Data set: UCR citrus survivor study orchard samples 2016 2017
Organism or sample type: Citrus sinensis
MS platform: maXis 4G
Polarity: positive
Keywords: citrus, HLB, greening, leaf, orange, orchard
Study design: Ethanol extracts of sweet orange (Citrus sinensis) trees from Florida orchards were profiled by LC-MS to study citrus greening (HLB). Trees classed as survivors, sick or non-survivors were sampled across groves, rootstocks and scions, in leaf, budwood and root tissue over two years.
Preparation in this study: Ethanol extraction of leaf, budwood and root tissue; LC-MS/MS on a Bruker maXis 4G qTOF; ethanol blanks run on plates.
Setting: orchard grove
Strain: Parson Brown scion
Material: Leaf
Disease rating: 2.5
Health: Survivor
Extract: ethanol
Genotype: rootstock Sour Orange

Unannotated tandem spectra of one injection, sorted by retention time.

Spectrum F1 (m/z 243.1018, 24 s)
# large
131.0520 173.0606 175.0427 189.0576 229.0862 243.1046
# small
117.0637 174.0673 183.0741 187.0412 198.0628 199.9719 201.0560 211.0800

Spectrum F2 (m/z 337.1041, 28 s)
# large
76.0736 101.0566 105.0166 116.0748 143.0276 177.0088 221.0164 235.0450 243.1094 249.0153 263.0724 300.9880 312.9244 318.6544

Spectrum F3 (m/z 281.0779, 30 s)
# large
85.0302 85.0993 86.0957 106.9634 145.0491 152.0500 180.0817 196.0197 207.0291 209.0339 234.9483 242.9574 254.9868 267.1068

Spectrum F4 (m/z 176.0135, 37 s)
# large
84.9600 104.0066 110.9734 115.0040 134.1293 145.0307 147.0366 151.9594 152.0129 156.9599 158.0064 159.0081 160.0710 176.0149

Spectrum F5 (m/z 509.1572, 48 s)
# large
251.0673 281.0780 282.0831 299.0880
# small
168.9687 227.0666 265.0977 291.0705 332.8615 358.9769 384.8529 399.0593 438.8729 451.0399

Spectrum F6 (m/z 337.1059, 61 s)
# large
337.1086
# small
137.0248 158.0252 218.0747 221.1874 229.0042 230.0133 230.0798 248.1017 295.0738 297.0579 305.9646 330.8656 331.9155

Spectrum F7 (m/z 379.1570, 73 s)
# large
379.1577
# small
119.0486 147.0309 151.0374 217.1052 220.1165 226.1710 228.0867 233.0179 233.1455 272.1108 313.0470 336.0397 350.0757

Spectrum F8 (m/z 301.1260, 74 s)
# large
301.1243
# small
112.0730 123.0459 127.0359 131.0508 147.0365 175.0399 190.9953 214.0595 236.8953 249.0020 249.9312 259.1020 288.0466

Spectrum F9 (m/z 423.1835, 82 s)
# large
105.0301 225.1489 264.1238 423.1874
# small
127.0492 129.1269 130.1064 209.1518 219.0180 227.0895 261.0840 265.0592 307.1002 401.0235

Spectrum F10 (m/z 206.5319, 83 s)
# large
105.0321 124.9725 132.9570 159.0258 170.0410 177.9982 178.0477 179.0479 188.0813
# small
126.9654 145.1010 163.0761 177.0560 184.9684

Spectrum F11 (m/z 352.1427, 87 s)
# large
190.0873 231.0513 352.1386
# small
105.0975 145.0126 153.0768 160.0786 175.1229 177.0589 188.0521 192.0708 236.1028 331.0938 350.1784

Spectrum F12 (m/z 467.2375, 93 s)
# large
160.0763 163.0394 467.2395
# small
85.0240 161.0668 177.0558 227.0738 250.0174 270.0365 304.0895 325.0884 349.0260 443.0482 465.2149

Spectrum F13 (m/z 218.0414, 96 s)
# large
105.0328
# small
100.9590 106.0372 107.0692 124.9907 177.0095 185.0591 193.0015 195.0611 196.0210 205.0557 207.0411 211.0129 214.0602

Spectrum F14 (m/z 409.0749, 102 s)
# large
162.0199 177.0562 233.0280 409.0742
# small
95.0855 133.1023 145.0300 175.1141 178.0588 193.1211 199.0357 211.1341 228.0997 407.1676

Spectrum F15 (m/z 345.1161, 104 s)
# large
345.1168
# small
81.0328 107.0841 165.0907 184.0659 233.1104 243.1713 256.0701 271.0904 273.1122 301.1186 313.0676 320.0604 341.0063

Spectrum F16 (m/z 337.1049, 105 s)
# large
337.1078
# small
159.1186 176.0692 177.0574 197.0020 229.0874 241.0311 242.0906 248.0562 249.0642 271.0562 273.0363 276.8925 335.1230

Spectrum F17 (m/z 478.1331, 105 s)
# large
247.0840 251.0711 269.0807 301.0575 311.1442 316.0818 475.1791
# small
84.9614 128.0800 179.0694 228.1266 317.0658 317.0971 457.1894

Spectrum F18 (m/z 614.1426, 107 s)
# large
177.0587 271.1249 387.0405 399.0457 421.0949 429.0548 441.0531 459.0648 497.1085 581.1362 595.1652 599.1315
# small
175.0758 375.0833

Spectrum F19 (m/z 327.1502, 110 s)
# large
127.0430 163.0787 167.0768 205.1254 229.0446 229.1315 239.0741 240.0791 241.0572 268.9954 271.0970 285.1091 287.0439 297.1112

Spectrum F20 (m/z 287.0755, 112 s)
# large
287.0732
# small
87.0434 97.0670 139.0711 153.0302 171.1397 175.0453 203.0344 216.9521 223.0468 229.0853 242.0497 256.0800 275.0666

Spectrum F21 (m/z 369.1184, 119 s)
# large
91.0533 141.0182 193.0841 207.0612 369.1234
# small
144.1041 159.0298 175.0391 229.0340 235.0961 326.9948 333.0997 349.0372 367.3721

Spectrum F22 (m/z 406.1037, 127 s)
# large
231.0515 343.0835 377.0558 395.0617 406.1017
# small
119.0883 243.0564 252.0412 261.0663 266.0435 290.3474 308.0597 361.0779 368.0873

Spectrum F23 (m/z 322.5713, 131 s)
# large
281.0805 311.0630 313.0706 320.0680
# small
98.9755 119.0713 161.1005 194.9818 209.0403 243.0751 260.0430 268.0599 281.0440 314.0844

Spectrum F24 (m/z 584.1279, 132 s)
# large
215.0774 309.0829 313.0741 314.0797 337.0998 353.1037 365.0734 387.0415 417.0588 433.1086 455.0966 458.0766 544.6370 584.1276

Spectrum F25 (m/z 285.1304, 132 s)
# large
285.1296
# small
92.0596 105.0397 223.0055 242.0443 244.0660 244.9348 250.1026 252.7841 262.9471 274.3042 277.0691 279.0294 283.0823

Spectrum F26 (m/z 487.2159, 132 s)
# large
487.2157
# small
121.1009 180.0720 189.1250 207.0573 239.1279 240.1398 243.1041 259.1024 273.1507 291.1588 371.1345 416.0979 460.1043

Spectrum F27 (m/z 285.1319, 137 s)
# large
285.1306
# small
127.0898 155.0514 201.0985 206.0659 213.0815 221.0723 226.0076 242.0800 243.1101 245.1127 253.1015 274.0853 275.1219

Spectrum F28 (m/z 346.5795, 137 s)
# large
243.1845 287.0582 317.1402 335.0662
# small
79.0556 118.0529 203.0212 213.0924 251.0632 256.0216 283.2764 317.0612 326.0122 343.0123

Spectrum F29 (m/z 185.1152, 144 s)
# large
170.0409 185.1152
# small
133.0424 133.9848 142.9573 142.9864 160.9307 161.0386 162.9998 169.9530 172.9675 178.9803 179.0479 181.9513

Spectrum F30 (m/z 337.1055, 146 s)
# large
337.1071
# small
83.0495 132.0787 141.9280 173.1306 206.0275 224.0443 258.8968 293.0276 294.9238 312.9224 316.1194 317.0802 335.0708

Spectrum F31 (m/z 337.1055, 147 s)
# large
337.1049
# small
145.0883 150.0679 153.0171 187.0385 193.1376 267.0548 267.0979 270.0678 294.9218 306.2136 315.0885 315.1168 335.1521

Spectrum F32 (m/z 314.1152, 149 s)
# large
149.0592 273.0718
# small
105.0356 147.0218 165.0935 182.0355 190.0433 207.0627 260.0433 279.1092 282.0721 285.0946 303.0510 305.7607

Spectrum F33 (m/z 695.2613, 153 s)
# large
281.1068 299.1171 317.1274 505.2466 695.2575
# small
243.0562 263.0952 300.1230 341.1297 367.1102 385.1212 403.1301 471.1215 523.2565

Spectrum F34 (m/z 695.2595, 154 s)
# large
243.0521 281.1076 299.1175 317.1265 385.1172 403.1348 695.2579
# small
263.0984 341.1295 367.1100 471.1149 489.1226 505.2478 523.2595

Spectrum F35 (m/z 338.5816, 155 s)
# large
271.0596 318.0625
# small
143.0010 178.0764 205.9420 264.0913 283.1156 289.0741 305.0726 309.0569 311.0641 315.1126 327.0481 333.0944

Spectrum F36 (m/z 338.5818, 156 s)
# large
132.0464 149.0065 161.0136 166.0772 271.0146 271.0603 281.1154 283.9225 293.0835 296.0736 306.1177 309.1010 318.1115 327.0759

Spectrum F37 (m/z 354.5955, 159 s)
# large
85.0271 153.0168 301.0746 303.0875 325.0766 334.0809 343.0864
# small
124.9888 201.0081 210.0266 219.0356 237.0298 240.0249 257.0475

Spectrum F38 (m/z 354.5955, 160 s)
# large
153.0161 177.0555 201.0091 237.0290 270.0528 303.0872 304.0821 325.0745 334.0812 343.0858
# small
177.0072 193.0131 195.0299 344.0862

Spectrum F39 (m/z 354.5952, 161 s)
# large
153.0179 177.0567 303.0833 325.0794 326.0882 334.0800 343.0878
# small
85.0266 124.9922 185.0136 200.9912 221.0317 237.0270 301.0684

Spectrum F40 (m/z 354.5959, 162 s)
# large
143.0006 153.0157 177.0574 189.0073 222.0528 237.0261 301.0721 303.0869 325.0800 334.0809 343.0893
# small
163.0357 219.0176 244.0933

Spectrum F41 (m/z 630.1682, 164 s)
# large
301.0715 628.1575 628.6571
# small
258.0522 286.0477 302.0718 303.0858 339.0224 357.0280 375.0394 393.0517 463.1212 609.1803 610.1844

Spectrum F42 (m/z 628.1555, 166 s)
# large
151.1118 301.0708 303.0869 305.2452 341.2652 375.0403 393.0480 463.1222 611.2001
# small
153.1244 229.0818 302.0765 317.0608 609.1912

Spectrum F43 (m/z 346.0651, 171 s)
# large
125.0592 199.0297 217.0388 219.0187 223.1349 237.0266 245.1146 297.1081 324.0699 332.0481 346.0643
# small
127.0366 149.0618 245.0308

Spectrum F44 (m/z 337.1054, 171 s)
# large
337.1063
# small
106.0705 107.0886 135.0470 160.0536 169.0639 184.0095 203.0584 215.0221 220.0286 237.1957 249.0289 275.1122 294.9066

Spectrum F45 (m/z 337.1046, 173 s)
# large
337.1052
# small
116.9687 123.0896 176.0530 191.0447 198.0972 213.0525 215.1100 229.0885 231.0216 248.9387 276.8789 285.1234 315.1009

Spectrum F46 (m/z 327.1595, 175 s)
# large
327.1605
# small
124.9897 131.0028 156.0438 167.0117 173.0828 182.0707 197.0840 221.0727 271.0963 272.0960 297.1179 303.1373 315.1208

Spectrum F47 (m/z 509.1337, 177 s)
# large
165.0928 175.0388 207.0676 251.0703 281.0777 307.1295 494.1773 509.1388
# small
177.0528 191.0804 259.1088 299.0846 395.0710 495.1823

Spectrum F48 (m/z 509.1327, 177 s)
# large
207.0659 251.0669 494.1801 509.1310
# small
173.0723 175.0357 191.0805 227.1243 281.0831 299.0860 308.1339 389.1674 451.1714 495.1864

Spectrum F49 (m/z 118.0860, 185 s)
# large
118.0870
# small
118.0650 118.1217

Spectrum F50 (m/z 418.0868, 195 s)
# large
332.0457 347.0748 349.0808 367.0668 387.0911 388.0818 418.0856
# small
105.0336 173.0044 177.0549 238.0785 252.8248 298.1363 321.0461

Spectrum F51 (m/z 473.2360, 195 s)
# large
229.0850 473.2356
# small
127.0300 163.1532 191.1419 195.0711 203.1773 245.1185 311.1826 363.0513 383.1725 385.0390 426.0099 471.1839

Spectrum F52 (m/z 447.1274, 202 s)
# large
263.0093 315.1430 377.0534 447.1236
# small
111.0428 139.0540 164.0393 175.0787 179.0290 192.1172 229.0754 273.0938 314.8383 344.0264

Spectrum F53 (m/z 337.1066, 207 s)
# large
337.1089
# small
153.0322 175.0379 183.0848 200.0837 274.0987 283.9813 289.1462 294.1207 309.1262 312.9430 323.0315 329.0912 335.1855

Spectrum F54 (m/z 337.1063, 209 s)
# large
337.1082
# small
91.0540 95.0864 130.0458 241.0679 258.9398 277.9156 305.1013 310.0419 312.9281 315.6603 317.0492 317.9119 321.0320

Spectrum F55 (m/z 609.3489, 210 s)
# large
151.1138 181.1224 277.2537 289.2512 290.2553 305.2441 307.2663 308.2658 323.2567 325.2775 349.1425
# small
207.0658 326.2781 343.2819

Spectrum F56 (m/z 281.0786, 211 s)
# large
281.0826
# small
123.0578 126.9771 146.0573 216.0712 237.1009 239.1138 240.1093 258.9733 259.0973 261.0895 271.0996 272.1537 279.2360

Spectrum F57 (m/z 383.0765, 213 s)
# large
105.0334
# small
105.0044 106.0392 172.0984 182.1421 215.0670 273.1310 313.1343 313.1617 321.8884 350.1207 370.1164 375.1713 381.2004

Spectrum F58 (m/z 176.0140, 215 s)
# large
87.0454 132.0461 133.9741 135.0518 138.9498 145.0311 146.0296 147.0154 151.0079 152.9985 156.9655 159.9661 160.1120 176.0118

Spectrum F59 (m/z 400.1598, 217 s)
# large
134.0620 296.1176 400.1635
# small
116.0448 135.0592 145.0554 273.1495 275.1482 278.0746 296.0817 326.9041 337.0591 364.0722 379.0868

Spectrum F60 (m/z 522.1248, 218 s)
# large
274.0719 522.1230
# small
231.0520 275.0739 507.4948
